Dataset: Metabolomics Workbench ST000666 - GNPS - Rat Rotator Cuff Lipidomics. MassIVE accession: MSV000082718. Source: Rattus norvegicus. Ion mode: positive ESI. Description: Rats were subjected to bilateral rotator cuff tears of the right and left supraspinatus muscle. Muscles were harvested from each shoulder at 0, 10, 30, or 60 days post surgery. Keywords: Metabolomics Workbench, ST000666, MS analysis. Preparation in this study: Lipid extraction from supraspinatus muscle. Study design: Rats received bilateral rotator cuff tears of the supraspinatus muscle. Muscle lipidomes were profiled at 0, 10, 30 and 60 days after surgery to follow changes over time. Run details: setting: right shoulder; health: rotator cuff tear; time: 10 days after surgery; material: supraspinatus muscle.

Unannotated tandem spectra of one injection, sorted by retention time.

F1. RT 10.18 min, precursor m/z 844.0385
184.073 48
261.222 82
429.390 24
499.458 26
509.448 24
517.457 30
523.475 53
537.479 38
545.467 28
549.486 135
549.544 34
551.502 160
573.487 326
575.523 27
601.528 24
623.503 175
782.571 803
782.721 35
782.747 30
811.717 113
829.555 35
829.726 999

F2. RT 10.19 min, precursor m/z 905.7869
263.237 45
265.253 30
337.275 33
339.289 31
599.502 631
601.518 999
603.528 52
623.499 36
624.503 26
625.506 36
881.757 83
902.883 30

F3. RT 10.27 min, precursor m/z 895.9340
263.237 27
587.505 490
589.519 999
591.537 25
599.505 378
601.520 463
603.531 29
615.535 22
869.760 105
886.782 224

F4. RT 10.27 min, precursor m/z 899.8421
261.222 50
263.238 63
337.275 42
339.290 48
575.504 103
576.506 165
577.519 49
578.523 84
597.488 154
598.491 264
599.502 619
600.505 833
601.517 819
602.520 999
603.536 273
604.536 385
625.519 106
626.523 230
864.754 150
881.759 41
882.761 908
896.942 75

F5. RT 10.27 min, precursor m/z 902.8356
59.063 34
263.238 35
575.503 43
576.508 73
577.515 27
578.522 42
597.486 62
598.492 115
599.504 301
600.507 614
601.519 584
602.522 999
603.528 271
604.534 336
605.533 105
625.520 41
626.521 110
628.525 26
864.761 32
882.765 135
885.773 141
899.793 37

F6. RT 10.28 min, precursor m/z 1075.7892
195.035 999
575.503 107
577.520 55
578.525 68
579.523 55
597.490 59
599.501 142
601.515 429
603.532 38
615.534 73
625.519 439
627.533 699
629.551 77
651.530 118
878.731 89
889.754 57
907.776 264
924.804 183
943.807 42
960.783 781
960.876 36
1075.786 847

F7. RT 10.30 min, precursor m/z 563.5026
523.472 999
561.485 150
563.502 299

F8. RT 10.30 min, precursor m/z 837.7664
59.063 69
184.073 153
523.474 254
537.487 100
551.504 58
561.482 49
563.505 110
579.534 29
581.507 25
616.175 100
801.696 658
810.204 84
810.598 890
810.760 139
837.757 999

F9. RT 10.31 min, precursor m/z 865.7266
59.063 23
549.487 103
551.503 102
563.496 23
564.501 22
565.511 21
575.503 335
576.505 18
577.518 84
589.514 21
590.519 16
603.532 39
863.777 773
865.728 999

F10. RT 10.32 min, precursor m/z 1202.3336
355.067 34
429.089 47
503.110 28
577.520 145
589.516 45
591.534 131
603.532 57
615.534 83
617.556 27
623.501 46
635.508 32
637.519 41
639.530 46
649.518 99
854.732 171
905.748 23
913.809 31
919.777 66
922.783 460
936.802 999
1202.337 463

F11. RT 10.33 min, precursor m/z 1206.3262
299.061 61
355.070 130
429.090 148
430.094 48
503.109 100
577.517 133
589.520 63
591.532 108
603.539 72
615.532 91
623.508 91
639.531 42
649.516 124
854.730 161
905.755 94
919.781 88
922.786 547
936.731 81
936.803 868
1201.943 43
1202.337 999
1206.335 514

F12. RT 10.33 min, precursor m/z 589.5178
57.080 5
71.087 6
135.117 21
201.044 113
219.054 43
395.071 210
589.516 999
